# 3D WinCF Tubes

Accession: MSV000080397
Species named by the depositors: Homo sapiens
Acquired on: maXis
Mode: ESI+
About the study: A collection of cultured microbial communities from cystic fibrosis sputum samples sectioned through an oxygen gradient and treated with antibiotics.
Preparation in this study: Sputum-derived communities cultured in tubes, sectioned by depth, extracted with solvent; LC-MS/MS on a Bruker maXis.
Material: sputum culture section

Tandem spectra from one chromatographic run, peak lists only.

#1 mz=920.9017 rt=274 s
136.077 : 789
393.769 : 762
443.102 : 723
656.312 : 999
700.804 : 657
717.849 : 762
728.334 : 657
741.395 : 670
742.263 : 618
748.423 : 670

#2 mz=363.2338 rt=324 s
111.073 : 96
143.098 : 128
193.130 : 98
202.102 : 145
203.105 : 113
214.945 : 101
217.154 : 138
217.887 : 104
233.187 : 999
285.179 : 114

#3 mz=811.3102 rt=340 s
134.017 : 89
269.857 : 85
354.859 : 86
367.256 : 106
422.217 : 118
425.135 : 999
426.133 : 302
427.131 : 131
428.338 : 89
596.096 : 92

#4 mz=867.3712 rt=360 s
437.191 : 101
438.195 : 55
453.165 : 999
454.170 : 243
455.167 : 150

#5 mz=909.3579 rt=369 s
437.191 : 999
438.196 : 307
439.204 : 64
471.168 : 66
489.133 : 88
491.132 : 156
492.139 : 73
495.150 : 115
499.165 : 260
500.173 : 84

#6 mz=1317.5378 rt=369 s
489.134 : 999
490.139 : 524
491.134 : 624
492.140 : 312
867.374 : 198
903.342 : 896
904.347 : 320
905.333 : 286
906.327 : 275
907.348 : 206

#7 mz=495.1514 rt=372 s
84.076 : 137
86.089 : 137
107.005 : 141
128.954 : 169
184.070 : 579
251.069 : 128
410.185 : 152
437.191 : 999
438.195 : 383
439.194 : 124

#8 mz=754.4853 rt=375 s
140.994 : 119
184.046 : 111
184.069 : 144
370.146 : 88
437.191 : 999
438.197 : 276
439.208 : 94
482.275 : 99
546.780 : 88
648.552 : 94

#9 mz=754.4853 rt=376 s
87.120 : 129
123.079 : 125
182.993 : 135
184.070 : 382
421.985 : 127
437.192 : 999
438.195 : 493
439.215 : 125
440.222 : 156
643.016 : 129

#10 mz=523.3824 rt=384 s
184.071 : 999
185.071 : 208
186.075 : 156
224.948 : 170
260.203 : 176
269.012 : 146
337.097 : 168
350.286 : 142
437.192 : 283
461.203 : 214

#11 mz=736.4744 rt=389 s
184.072 : 197
282.305 : 81
303.117 : 101
319.226 : 78
323.158 : 192
335.158 : 88
377.140 : 81
437.192 : 999
438.198 : 417
552.082 : 74

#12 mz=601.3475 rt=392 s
101.012 : 91
104.102 : 165
146.982 : 84
322.270 : 97
323.157 : 999
324.160 : 194
339.281 : 226
483.250 : 204
542.322 : 99
544.310 : 120

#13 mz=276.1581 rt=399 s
81.066 : 80
107.083 : 92
147.040 : 92
165.094 : 89
177.084 : 78
189.006 : 88
202.121 : 263
204.129 : 94
274.270 : 129
276.156 : 999

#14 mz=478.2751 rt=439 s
98.983 : 170
109.104 : 82
149.019 : 72
216.062 : 72
310.309 : 261
324.325 : 105
339.287 : 87
341.303 : 999
422.213 : 72
478.276 : 312

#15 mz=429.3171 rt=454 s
156.140 : 137
163.110 : 113
164.107 : 111
231.165 : 121
264.049 : 116
301.189 : 120
309.277 : 245
388.175 : 115
427.203 : 115
429.320 : 999

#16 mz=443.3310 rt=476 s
139.100 : 101
168.081 : 139
188.089 : 109
219.019 : 112
226.163 : 107
256.226 : 105
261.147 : 103
303.235 : 120
341.333 : 118
443.335 : 999

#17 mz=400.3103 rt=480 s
122.968 : 222
124.998 : 273
134.086 : 215
184.073 : 456
191.069 : 288
223.148 : 215
307.131 : 252
366.409 : 357
398.230 : 343
400.310 : 999

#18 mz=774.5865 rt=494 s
184.070 : 999
185.071 : 204
362.143 : 58
466.331 : 63
599.504 : 59
604.529 : 88
633.590 : 110
650.427 : 54
760.583 : 72
772.568 : 64

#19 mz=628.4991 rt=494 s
89.055 : 237
133.081 : 999
176.115 : 178
177.108 : 415
225.109 : 166
265.159 : 242
316.197 : 159
343.286 : 197
415.252 : 292
504.337 : 183

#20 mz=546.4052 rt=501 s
81.068 : 282
136.096 : 262
163.105 : 223
184.089 : 243
186.077 : 266
224.093 : 258
244.131 : 302
293.174 : 231
437.176 : 223
546.401 : 999

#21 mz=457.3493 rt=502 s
95.082 : 87
128.093 : 79
133.096 : 78
134.100 : 77
144.078 : 112
199.149 : 83
378.310 : 88
382.344 : 110
385.368 : 87
457.348 : 999

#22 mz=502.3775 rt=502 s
102.086 : 291
109.098 : 225
114.092 : 370
153.090 : 262
176.086 : 216
211.104 : 221
225.029 : 225
338.342 : 221
481.149 : 246
502.379 : 999

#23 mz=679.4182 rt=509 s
184.074 : 32
267.121 : 26
268.125 : 31
323.186 : 30
324.186 : 29
325.185 : 18
402.229 : 17
435.192 : 18
607.394 : 19
679.419 : 999

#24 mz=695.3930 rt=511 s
97.057 : 71
147.109 : 69
184.073 : 241
191.070 : 79
219.172 : 88
255.196 : 65
334.057 : 66
351.173 : 67
693.408 : 110
695.392 : 999

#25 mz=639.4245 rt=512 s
163.112 : 109
219.171 : 999
220.172 : 106
306.171 : 110
328.185 : 93
421.254 : 100
501.845 : 102
583.363 : 188
584.360 : 119
639.424 : 205

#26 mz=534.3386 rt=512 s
119.080 : 155
207.131 : 116
229.109 : 116
267.163 : 115
297.962 : 124
366.148 : 135
422.214 : 319
422.267 : 140
479.285 : 111
534.339 : 999

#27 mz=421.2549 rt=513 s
95.080 : 141
125.056 : 136
149.124 : 132
153.051 : 625
171.133 : 239
172.136 : 157
219.166 : 122
290.935 : 145
309.128 : 487
421.254 : 999

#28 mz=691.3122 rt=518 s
86.092 : 60
108.085 : 53
184.070 : 671
185.076 : 93
293.156 : 52
314.120 : 57
419.329 : 59
421.256 : 75
689.433 : 91
691.310 : 999

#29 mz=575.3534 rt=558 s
120.966 : 117
205.083 : 269
223.096 : 133
251.090 : 322
351.106 : 108
463.223 : 264
515.340 : 110
572.400 : 175
573.415 : 214
575.354 : 999

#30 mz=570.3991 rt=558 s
205.083 : 206
223.093 : 197
233.079 : 159
251.088 : 999
252.093 : 92
268.150 : 81
269.101 : 179
309.187 : 83
330.693 : 81
460.276 : 118

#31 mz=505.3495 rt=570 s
133.098 : 162
144.091 : 165
173.094 : 155
230.115 : 167
255.142 : 155
391.219 : 153
392.224 : 153
393.224 : 169
436.162 : 153
505.351 : 999

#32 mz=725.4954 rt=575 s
184.069 : 801
306.170 : 669
324.180 : 305
346.165 : 999
364.175 : 603
366.192 : 519
420.234 : 609
421.236 : 349
685.433 : 652
686.444 : 349

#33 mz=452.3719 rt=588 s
97.063 : 83
136.107 : 144
153.050 : 100
189.011 : 132
210.108 : 92
228.116 : 93
301.139 : 401
413.263 : 999
413.328 : 99
414.267 : 93

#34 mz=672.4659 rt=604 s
177.089 : 349
228.084 : 467
233.081 : 497
237.075 : 300
239.090 : 999
261.072 : 499
279.085 : 936
297.095 : 419
307.154 : 313
317.138 : 341

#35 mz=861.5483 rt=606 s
415.173 : 983
416.178 : 230
471.237 : 825
472.238 : 241
527.298 : 999
528.300 : 405
563.223 : 230
581.232 : 342
637.298 : 270
675.346 : 187

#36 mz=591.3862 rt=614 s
195.060 : 147
211.057 : 281
213.074 : 370
214.080 : 131
335.218 : 157
418.230 : 135
419.237 : 207
479.264 : 230
481.278 : 130
591.384 : 999

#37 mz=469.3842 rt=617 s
202.114 : 96
322.346 : 542
322.398 : 106
323.349 : 101
326.301 : 156
327.307 : 129
368.372 : 115
371.167 : 99
467.410 : 165
469.385 : 999

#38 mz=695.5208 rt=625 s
246.144 : 120
256.132 : 152
274.141 : 134
292.152 : 103
302.138 : 290
320.148 : 999
321.148 : 249
376.210 : 108
394.217 : 157
692.459 : 104

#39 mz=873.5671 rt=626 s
178.859 : 137
265.256 : 150
283.996 : 189
478.389 : 143
689.675 : 152
738.465 : 133
813.560 : 255
814.564 : 179
871.538 : 150
873.576 : 999

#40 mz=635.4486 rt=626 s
105.070 : 205
148.089 : 213
259.229 : 170
381.274 : 172
521.314 : 339
522.312 : 202
522.430 : 194
632.437 : 170
633.422 : 404
635.447 : 999

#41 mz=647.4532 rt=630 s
117.091 : 49
163.073 : 59
254.069 : 68
264.270 : 119
282.293 : 56
423.195 : 50
517.315 : 80
535.321 : 137
643.612 : 50
647.452 : 999

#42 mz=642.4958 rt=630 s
179.066 : 195
181.045 : 477
191.064 : 270
207.064 : 525
209.080 : 314
225.074 : 427
235.061 : 701
236.059 : 200
253.069 : 999
535.328 : 221

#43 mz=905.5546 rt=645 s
211.063 : 197
349.123 : 232
367.143 : 188
738.539 : 257
739.538 : 221
762.502 : 279
836.651 : 194
902.593 : 860
903.602 : 464
905.558 : 999

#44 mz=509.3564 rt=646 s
149.061 : 155
189.090 : 141
193.086 : 126
282.268 : 141
285.111 : 283
356.182 : 143
397.231 : 211
475.843 : 126
506.342 : 120
509.357 : 999

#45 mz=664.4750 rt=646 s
252.273 : 202
354.181 : 167
440.220 : 241
550.374 : 246
552.352 : 274
553.350 : 419
661.449 : 378
662.488 : 999
662.633 : 169
664.481 : 626

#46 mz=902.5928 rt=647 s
349.134 : 146
405.190 : 187
406.183 : 164
462.245 : 139
535.317 : 148
723.499 : 142
838.594 : 164
899.586 : 221
900.577 : 175
902.599 : 999

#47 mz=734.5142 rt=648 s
125.000 : 82
183.205 : 81
184.070 : 999
235.063 : 83
253.065 : 124
591.579 : 85
606.880 : 82
615.504 : 130
617.506 : 107
734.513 : 397

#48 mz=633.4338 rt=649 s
131.072 : 106
163.108 : 104
253.105 : 146
266.290 : 109
292.980 : 101
409.185 : 136
521.308 : 340
522.315 : 127
540.631 : 115
633.437 : 999

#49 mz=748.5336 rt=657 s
184.070 : 226
228.076 : 169
312.214 : 121
604.538 : 182
605.547 : 324
606.555 : 121
666.527 : 129
688.517 : 449
689.508 : 215
748.531 : 999

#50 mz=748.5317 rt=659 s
101.069 : 143
184.068 : 511
442.279 : 192
603.537 : 154
604.543 : 169
605.552 : 352
666.523 : 154
688.515 : 510
689.516 : 368
748.532 : 999

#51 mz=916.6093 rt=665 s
185.112 : 190
242.871 : 160
554.382 : 220
781.559 : 163
855.603 : 232
856.584 : 153
912.632 : 148
914.590 : 908
914.664 : 232
916.608 : 999

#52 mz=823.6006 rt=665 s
328.159 : 315
332.145 : 283
334.164 : 717
335.169 : 239
352.171 : 666
374.157 : 999
375.162 : 432
392.165 : 420
448.233 : 387
808.529 : 230

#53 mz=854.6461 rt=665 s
87.038 : 198
107.965 : 195
246.172 : 187
261.175 : 176
325.127 : 204
351.108 : 471
353.115 : 190
407.170 : 182
425.171 : 234
854.644 : 999

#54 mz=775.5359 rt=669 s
158.960 : 101
184.070 : 447
205.107 : 98
263.094 : 103
289.177 : 107
307.074 : 97
307.121 : 112
352.284 : 100
513.219 : 103
775.536 : 999

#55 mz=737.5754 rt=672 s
181.048 : 288
184.072 : 555
251.092 : 833
253.069 : 647
269.102 : 376
306.133 : 416
308.149 : 999
326.162 : 264
348.143 : 416
734.481 : 288

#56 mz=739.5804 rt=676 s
205.081 : 91
233.078 : 198
251.088 : 714
252.092 : 147
269.100 : 999
270.105 : 159
290.138 : 122
306.130 : 112
308.147 : 507
381.225 : 171

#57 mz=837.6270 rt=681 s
146.978 : 166
199.130 : 146
272.161 : 148
318.168 : 144
346.161 : 650
347.170 : 234
364.174 : 999
782.550 : 182
833.531 : 153
834.568 : 150

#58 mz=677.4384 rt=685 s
101.070 : 208
111.008 : 229
173.081 : 196
381.126 : 208
495.272 : 205
563.421 : 278
674.528 : 223
674.663 : 480
675.464 : 299
677.430 : 999

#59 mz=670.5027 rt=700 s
205.143 : 71
221.081 : 48
239.092 : 106
337.237 : 44
428.245 : 49
446.249 : 105
543.495 : 50
558.377 : 205
559.383 : 95
670.503 : 999

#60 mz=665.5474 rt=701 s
174.122 : 171
202.117 : 200
204.137 : 676
205.140 : 286
248.130 : 144
276.121 : 999
294.136 : 269
602.462 : 131
662.468 : 112
663.490 : 133

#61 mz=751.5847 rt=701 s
97.097 : 175
184.068 : 254
292.151 : 185
320.146 : 999
321.148 : 518
338.159 : 192
709.384 : 541
710.377 : 357
711.390 : 321
712.385 : 194

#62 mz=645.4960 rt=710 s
87.044 : 107
264.265 : 138
271.254 : 104
337.227 : 157
417.254 : 120
575.426 : 173
576.503 : 175
608.422 : 999
609.419 : 170
643.460 : 104

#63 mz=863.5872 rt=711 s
161.080 : 177
197.121 : 169
305.100 : 198
328.236 : 163
392.196 : 177
657.508 : 171
803.585 : 249
861.566 : 466
861.659 : 193
863.585 : 999

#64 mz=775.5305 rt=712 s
86.091 : 115
184.070 : 152
265.066 : 184
277.132 : 109
339.145 : 149
551.283 : 124
573.511 : 116
635.525 : 140
773.575 : 178
775.536 : 999

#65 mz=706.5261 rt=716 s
184.070 : 999
185.076 : 168
199.195 : 108
362.197 : 117
372.252 : 106
576.491 : 132
577.504 : 120
594.398 : 158
703.693 : 108
706.527 : 324

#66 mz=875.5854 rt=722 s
194.113 : 74
323.112 : 203
374.223 : 74
752.693 : 76
807.585 : 87
808.586 : 98
871.615 : 77
872.619 : 798
873.631 : 286
875.588 : 999

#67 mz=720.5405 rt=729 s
95.085 : 228
172.106 : 220
184.069 : 228
452.300 : 242
496.298 : 495
548.400 : 231
577.506 : 225
606.546 : 314
608.413 : 476
720.539 : 999

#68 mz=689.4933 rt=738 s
177.111 : 53
233.058 : 53
241.070 : 178
315.143 : 77
577.370 : 175
578.383 : 75
579.386 : 115
686.607 : 51
687.549 : 84
689.494 : 999

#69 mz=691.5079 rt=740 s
67.962 : 41
101.045 : 41
341.306 : 39
467.257 : 86
577.362 : 99
578.365 : 49
579.383 : 132
580.384 : 62
689.493 : 632
691.508 : 999

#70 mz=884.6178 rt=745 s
117.105 : 156
245.072 : 154
279.078 : 260
283.023 : 142
374.158 : 201
740.501 : 144
769.475 : 201
812.509 : 172
824.592 : 146
884.615 : 999

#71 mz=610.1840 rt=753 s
147.060 : 258
221.086 : 414
222.092 : 255
281.049 : 223
285.011 : 407
299.060 : 389
300.059 : 260
355.068 : 999
356.067 : 322
357.062 : 476

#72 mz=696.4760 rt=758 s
228.174 : 50
253.068 : 105
296.177 : 51
319.207 : 48
551.135 : 55
560.502 : 999
561.505 : 598
562.504 : 132
640.501 : 51
694.624 : 109

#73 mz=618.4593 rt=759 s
80.942 : 94
242.102 : 79
249.142 : 91
273.008 : 96
489.770 : 82
505.347 : 79
560.502 : 999
561.507 : 377
562.506 : 128
616.488 : 82

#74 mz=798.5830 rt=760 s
162.207 : 291
181.056 : 230
201.127 : 251
374.330 : 259
404.731 : 239
560.500 : 999
561.502 : 275
726.542 : 247
794.531 : 259
798.580 : 999

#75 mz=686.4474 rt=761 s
149.100 : 99
154.058 : 79
195.058 : 85
323.284 : 82
463.180 : 100
560.193 : 83
560.501 : 999
561.500 : 462
562.504 : 100
619.513 : 117

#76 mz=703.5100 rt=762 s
184.070 : 530
185.073 : 91
253.074 : 60
286.186 : 46
312.143 : 47
479.258 : 51
560.500 : 100
591.383 : 177
592.392 : 106
703.508 : 999

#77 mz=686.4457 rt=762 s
151.077 : 124
194.789 : 117
223.088 : 119
239.146 : 119
370.325 : 124
560.500 : 999
561.496 : 568
561.573 : 132
562.503 : 203
683.593 : 134

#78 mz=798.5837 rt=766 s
184.067 : 204
226.944 : 153
265.148 : 115
309.128 : 131
327.155 : 182
410.277 : 104
414.297 : 106
560.503 : 314
561.495 : 152
798.583 : 999

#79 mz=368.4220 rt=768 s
87.973 : 127
165.076 : 127
171.989 : 149
176.062 : 323
189.126 : 140
217.078 : 132
233.025 : 112
274.280 : 149
324.329 : 536
368.423 : 999

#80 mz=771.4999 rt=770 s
87.042 : 217
130.138 : 157
157.116 : 173
164.009 : 162
184.069 : 210
627.531 : 287
703.507 : 999
704.512 : 547
768.560 : 192
769.609 : 242

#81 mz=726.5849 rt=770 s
181.048 : 307
253.069 : 999
309.129 : 221
327.138 : 246
339.294 : 175
542.486 : 314
543.495 : 346
560.497 : 234
666.482 : 314
686.437 : 209

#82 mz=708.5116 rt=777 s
495.264 : 558
496.266 : 361
551.326 : 866
552.331 : 509
607.390 : 999
608.395 : 256
663.455 : 894
664.450 : 404
704.508 : 412
705.520 : 511

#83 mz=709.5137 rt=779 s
495.267 : 504
496.267 : 431
551.328 : 842
552.333 : 375
553.336 : 168
607.389 : 999
608.398 : 406
663.456 : 813
664.458 : 425
665.456 : 147

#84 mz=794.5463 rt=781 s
130.093 : 810
130.156 : 427
132.099 : 453
495.268 : 433
551.326 : 570
552.331 : 533
607.394 : 999
608.403 : 583
663.452 : 908
664.453 : 683
